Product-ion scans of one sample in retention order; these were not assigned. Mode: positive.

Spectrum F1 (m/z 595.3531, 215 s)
Mass = 126.0657, 166.0648, 178.0658, 180.0816, 211.1054, 212.1126, 213.1206, 225.1220, 271.1299, 272.1376, 285.1467, 286.1509, 303.1584, 344.1628, 345.1717, 346.1741, 347.1770, 470.2613, 471.2643, 472.2668, 595.3494
Relative intensity = 39, 223, 67, 100, 47, 57, 70, 55, 54, 70, 227, 51, 42, 74, 801, 280, 36, 641, 320, 51, 999

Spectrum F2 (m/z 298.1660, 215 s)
Mass = 83.0547, 126.0663, 127.0686, 166.0663, 178.0672, 211.1064, 213.1209, 225.1215, 268.1542, 285.1486, 298.1664
Relative intensity = 415, 999, 64, 118, 43, 49, 42, 54, 54, 78, 395

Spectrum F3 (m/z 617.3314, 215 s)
Mass = 148.0513, 180.0808, 190.0648, 202.0657, 225.9152, 227.9101, 228.8930, 229.9052, 246.9054, 269.9226, 274.9218, 281.1494, 289.9283, 315.1576, 316.1626, 327.1564, 345.1700, 367.1556, 393.9594, 413.9694, 448.2508, 492.2441, 493.2458, 540.0037, 558.0145, 595.3474, 596.3504, 617.3322
Relative intensity = 35, 21, 61, 141, 18, 25, 26, 30, 24, 22, 19, 39, 19, 54, 20, 77, 36, 49, 21, 18, 17, 189, 63, 64, 23, 67, 28, 999

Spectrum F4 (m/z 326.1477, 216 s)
Mass = 83.0564, 85.0332, 115.0440, 117.0300, 121.0400, 126.0662, 128.0536, 131.0651, 166.0485, 168.0564, 174.1392, 180.0791, 185.9896, 209.1002, 215.0603, 217.0258, 224.0062, 238.1213, 244.0885, 251.0410, 258.1781, 263.0420, 265.1147, 280.0960, 295.1116, 306.0891, 307.0616, 326.1462
Relative intensity = 161, 135, 154, 138, 170, 260, 145, 135, 154, 196, 151, 138, 145, 164, 157, 148, 132, 135, 138, 180, 132, 161, 154, 161, 161, 177, 148, 999

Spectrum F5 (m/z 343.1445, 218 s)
Mass = 105.0432, 117.0426, 119.0607, 124.0546, 137.0353, 147.0209, 161.0409, 162.0373, 165.0498, 166.0587, 168.0743, 180.0811, 196.0685, 202.0673, 221.0819, 240.0580, 248.0532, 248.1008, 251.0910, 281.1076, 282.1072, 283.1129, 299.1161, 307.1242, 318.9614, 341.1531, 341.1909, 343.1462
Relative intensity = 37, 45, 29, 39, 67, 201, 70, 32, 46, 44, 56, 50, 33, 56, 33, 32, 32, 29, 39, 104, 46, 40, 71, 65, 31, 37, 32, 999

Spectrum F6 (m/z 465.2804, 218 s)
Mass = 85.0341, 130.0688, 152.0385, 160.0570, 166.0648, 180.0818, 185.0824, 217.0866, 220.0821, 229.1455, 246.0912, 248.0726, 266.0888, 267.0872, 275.1605, 294.0873, 305.1753, 308.1025, 345.1289, 411.2386, 429.2541, 433.1891, 434.1892, 447.2637, 447.2984, 448.2659, 463.2673, 465.2795
Relative intensity = 75, 97, 87, 97, 150, 276, 86, 83, 114, 83, 74, 105, 322, 98, 80, 461, 93, 215, 138, 131, 288, 999, 184, 112, 74, 106, 100, 166

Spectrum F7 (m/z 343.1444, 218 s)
Mass = 83.0558, 121.0368, 137.0375, 138.0302, 145.0755, 147.0203, 161.0367, 178.0357, 180.0805, 182.0999, 186.1002, 211.0546, 221.0732, 222.0903, 239.0923, 239.1239, 253.1064, 265.1342, 281.1024, 285.0537, 289.1696, 321.1111, 325.1344, 326.0955, 326.1379, 333.8037, 341.2188, 343.1451
Relative intensity = 42, 40, 63, 27, 39, 296, 34, 35, 47, 29, 29, 41, 40, 37, 32, 33, 39, 29, 136, 31, 39, 27, 34, 32, 30, 28, 30, 999

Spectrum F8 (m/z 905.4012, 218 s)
Mass = 166.0636, 177.0129, 180.0765, 244.0774, 285.1043, 300.1273, 384.0735, 461.1696, 462.1588, 490.2025, 514.1912, 597.2237, 598.2192, 611.2322, 612.2414, 645.2780, 669.1849, 696.2834, 711.2863, 769.3196, 857.3600, 875.3575, 887.3802, 889.3665, 902.4051, 903.2574, 903.4517, 905.3995
Relative intensity = 25, 28, 38, 25, 22, 27, 25, 22, 24, 27, 43, 64, 27, 27, 24, 25, 24, 24, 23, 24, 25, 26, 25, 26, 27, 23, 38, 999

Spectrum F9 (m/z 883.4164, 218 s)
Mass = 86.0672, 141.0816, 156.0554, 159.0697, 180.0819, 201.0348, 217.1070, 250.1292, 256.0447, 291.0535, 292.0564, 296.0918, 298.0946, 315.1192, 316.1277, 323.0789, 324.0826, 354.1476, 422.1526, 439.1761, 440.1833, 589.2544, 590.2555, 617.2480, 618.2560, 619.2476, 880.4166, 883.4095
Relative intensity = 63, 55, 52, 57, 146, 202, 55, 176, 152, 102, 61, 100, 91, 109, 52, 999, 292, 52, 263, 323, 61, 196, 57, 413, 141, 62, 52, 427

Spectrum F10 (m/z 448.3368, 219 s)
Mass = 128.0461, 430.3260, 431.3298, 432.3350
Relative intensity = 77, 999, 323, 76

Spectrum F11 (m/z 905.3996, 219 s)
Mass = 86.0657, 120.0555, 168.0830, 180.0805, 244.0786, 259.1301, 279.1221, 299.1194, 304.1680, 330.2005, 352.0994, 354.1603, 433.1961, 453.1725, 489.2013, 597.2194, 598.2252, 611.2405, 613.2653, 767.3162, 782.2092, 818.3158, 901.4363, 902.4407, 903.0895, 903.3330, 903.3914, 905.4007
Relative intensity = 23, 21, 25, 75, 21, 22, 27, 21, 24, 23, 27, 23, 27, 23, 50, 42, 21, 45, 22, 21, 20, 20, 37, 38, 20, 20, 46, 999

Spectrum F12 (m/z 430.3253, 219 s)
Mass = 86.0652, 95.0574, 128.0455, 148.0912, 157.0687, 161.1114, 168.0811, 169.1147, 173.1098, 180.0827, 194.1042, 240.0941, 241.1445, 246.0919, 283.1262, 286.1118, 299.0737, 314.0952, 325.1570, 329.1424, 341.1964, 365.1843, 384.2297, 415.1838, 428.1308, 428.1600, 428.2348, 430.3250
Relative intensity = 107, 34, 98, 35, 67, 77, 45, 43, 42, 191, 37, 41, 34, 34, 42, 52, 36, 32, 45, 32, 52, 35, 43, 36, 35, 51, 54, 999

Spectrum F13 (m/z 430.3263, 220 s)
Mass = 123.0164, 126.0619, 128.0442, 135.0952, 168.0834, 179.0621, 180.0792, 181.0812, 183.0155, 185.0811, 186.0396, 192.0823, 198.0732, 209.0789, 230.1264, 244.1310, 258.0980, 259.1022, 291.1529, 303.1559, 367.1556, 413.2216, 415.2274, 428.1468, 428.1689, 428.2026, 428.2759, 430.3250
Relative intensity = 42, 44, 61, 45, 33, 34, 112, 37, 33, 36, 45, 57, 42, 36, 41, 36, 55, 35, 41, 33, 47, 49, 39, 38, 36, 44, 38, 999

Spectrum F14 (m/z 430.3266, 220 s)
Mass = 86.0649, 118.0581, 123.0198, 126.0337, 128.0461, 128.9314, 166.0633, 172.0921, 180.0835, 193.0984, 202.0683, 204.0150, 206.0312, 220.0822, 255.1973, 290.1590, 333.7260, 366.1993, 376.6548, 391.0719, 394.2648, 405.0704, 410.1951, 414.2295, 415.1816, 428.1727, 428.2480, 430.3259
Relative intensity = 68, 56, 64, 48, 132, 40, 49, 50, 87, 47, 51, 39, 58, 56, 56, 41, 42, 40, 40, 45, 47, 49, 40, 60, 85, 78, 73, 999

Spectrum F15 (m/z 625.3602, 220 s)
Mass = 227.9095, 285.1482, 343.1555, 344.1638, 468.2448, 469.2477, 540.0045, 593.3315, 594.3361, 622.0292, 623.0301, 625.3599
Relative intensity = 53, 50, 46, 137, 176, 59, 79, 229, 101, 999, 273, 153

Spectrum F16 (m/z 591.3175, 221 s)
Mass = 166.0648, 285.1460, 299.1638, 300.1685, 301.1711, 345.1718, 346.1739, 470.2610, 591.3182
Relative intensity = 49, 89, 999, 273, 44, 321, 48, 299, 823

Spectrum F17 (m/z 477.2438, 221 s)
Mass = 99.0161, 159.0568, 162.0721, 168.0816, 180.0848, 183.0944, 195.0987, 197.1135, 205.1050, 211.0962, 213.1089, 221.1139, 225.1123, 232.1077, 241.1153, 243.1279, 249.1242, 251.1296, 265.1385, 285.1357, 383.1815, 441.2176, 459.2328, 460.2355, 461.2412, 474.2914, 475.2619, 477.2435
Relative intensity = 97, 54, 51, 82, 186, 49, 94, 51, 115, 50, 65, 55, 72, 58, 65, 50, 55, 72, 50, 56, 56, 83, 999, 338, 60, 52, 52, 389

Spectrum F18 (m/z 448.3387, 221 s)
Mass = 128.0452, 161.1115, 180.0826, 273.2040, 430.3259, 431.3326, 448.3380
Relative intensity = 65, 45, 42, 51, 999, 244, 231

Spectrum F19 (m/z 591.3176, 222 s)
Mass = 225.1220, 285.1467, 299.1634, 300.1680, 345.1715, 423.2465, 470.2619, 591.3174
Relative intensity = 45, 44, 999, 233, 170, 47, 152, 874

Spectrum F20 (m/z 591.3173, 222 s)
Mass = 225.1220, 299.1638, 300.1673, 345.1729, 470.2618, 591.3176
Relative intensity = 41, 999, 221, 167, 149, 618

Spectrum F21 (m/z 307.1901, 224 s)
Mass = 122.0705, 126.0660, 164.0859, 182.0980, 183.1013, 247.1658, 289.1791, 307.1909
Relative intensity = 318, 50, 107, 999, 120, 208, 50, 543

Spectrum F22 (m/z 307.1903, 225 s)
Mass = 122.0706, 126.0662, 164.0856, 182.0981, 183.1016, 247.1658, 289.1789, 307.1908
Relative intensity = 293, 50, 99, 999, 113, 206, 52, 565

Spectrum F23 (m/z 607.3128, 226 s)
Mass = 124.0510, 180.0823, 181.0857, 303.1582, 304.1620, 482.2271, 484.2401, 607.3141
Relative intensity = 95, 999, 66, 915, 192, 89, 59, 308

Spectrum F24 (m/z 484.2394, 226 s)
Mass = 83.0539, 84.0514, 126.0659, 127.0642, 130.0631, 131.0578, 146.0365, 169.0822, 180.0829, 194.0595, 197.0896, 239.0995, 253.1149, 271.1278, 272.1319, 281.1177, 287.0664, 294.1799, 299.1230, 303.1575, 331.1544, 332.1595, 359.1527, 360.1570, 361.1631, 463.2658, 482.2701, 484.2405
Relative intensity = 70, 60, 184, 55, 79, 65, 89, 61, 241, 154, 89, 70, 57, 193, 57, 52, 59, 59, 92, 63, 331, 89, 999, 171, 97, 60, 73, 435

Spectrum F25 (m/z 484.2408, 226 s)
Mass = 86.0667, 110.0419, 152.0488, 170.0374, 180.0813, 212.1090, 253.1166, 271.1265, 293.1684, 303.1617, 331.1536, 359.1509, 360.1556, 361.1616, 382.3436, 383.3432, 401.3538, 481.3138, 482.1675, 482.2328, 482.3118, 484.2384
Relative intensity = 62, 43, 75, 43, 134, 49, 47, 101, 55, 55, 196, 999, 189, 54, 50, 155, 102, 302, 43, 86, 146, 595

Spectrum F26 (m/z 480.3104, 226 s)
Mass = 152.0469, 166.0651, 180.0853, 331.1536, 359.1521, 382.3397, 383.3394, 400.3505, 401.3549, 463.2630, 480.3085
Relative intensity = 69, 46, 78, 101, 277, 999, 285, 266, 49, 44, 679

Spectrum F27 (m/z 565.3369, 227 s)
Mass = 108.0543, 124.0511, 166.0653, 180.0808, 181.0855, 199.1015, 212.1134, 269.1150, 287.1637, 299.1643, 300.1679, 301.1396, 303.1573, 315.1592, 316.1630, 345.1730, 394.2053, 422.2381, 423.2459, 424.2536, 547.3199, 548.3293, 562.2047, 562.3763, 563.1893, 563.2144, 563.3539, 565.3417
Relative intensity = 134, 162, 123, 365, 134, 130, 118, 118, 232, 195, 368, 125, 134, 560, 162, 148, 194, 594, 415, 154, 576, 212, 126, 115, 154, 147, 800, 999

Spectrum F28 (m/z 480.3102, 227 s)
Mass = 180.0786, 271.1261, 359.1508, 382.3387, 383.3418, 384.3449, 400.3504, 401.3602, 463.2751, 480.3102
Relative intensity = 50, 31, 227, 712, 167, 39, 169, 57, 37, 999

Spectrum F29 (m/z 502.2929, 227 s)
Mass = 81.0382, 146.0784, 148.0878, 166.0665, 180.0805, 181.0914, 187.1291, 237.1436, 257.1103, 258.1031, 263.1060, 313.0921, 349.1268, 349.1566, 369.1227, 373.1314, 375.1400, 378.1081, 382.3400, 383.3436, 384.3456, 399.6897, 468.2439, 499.2520, 500.1779, 500.2133, 500.2795, 502.2933
Relative intensity = 30, 34, 36, 58, 180, 35, 37, 32, 34, 35, 40, 32, 37, 34, 33, 32, 58, 37, 695, 196, 46, 46, 34, 32, 42, 35, 56, 999

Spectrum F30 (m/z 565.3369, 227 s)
Mass = 120.0532, 168.0804, 180.0818, 184.0860, 202.0654, 229.1259, 271.0992, 271.1297, 293.1972, 300.1729, 305.1802, 315.1575, 353.1455, 363.2154, 394.2093, 409.2255, 422.1752, 422.2385, 423.2458, 424.2519, 441.2580, 442.2551, 547.3263, 548.3256, 562.2249, 562.3407, 563.3531, 565.3411
Relative intensity = 146, 129, 564, 112, 118, 149, 138, 185, 153, 221, 158, 598, 104, 155, 107, 124, 107, 999, 464, 308, 480, 282, 645, 247, 161, 216, 745, 721

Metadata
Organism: Homo sapiens
Acquired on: maXis
Study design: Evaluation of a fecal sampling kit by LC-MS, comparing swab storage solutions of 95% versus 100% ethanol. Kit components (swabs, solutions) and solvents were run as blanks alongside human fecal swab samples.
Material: feces on swab
Treatment: storage in 95% ethanol
Title: 20200205 FecalKit LCMS Evaluation
Tags: fecal, swabs
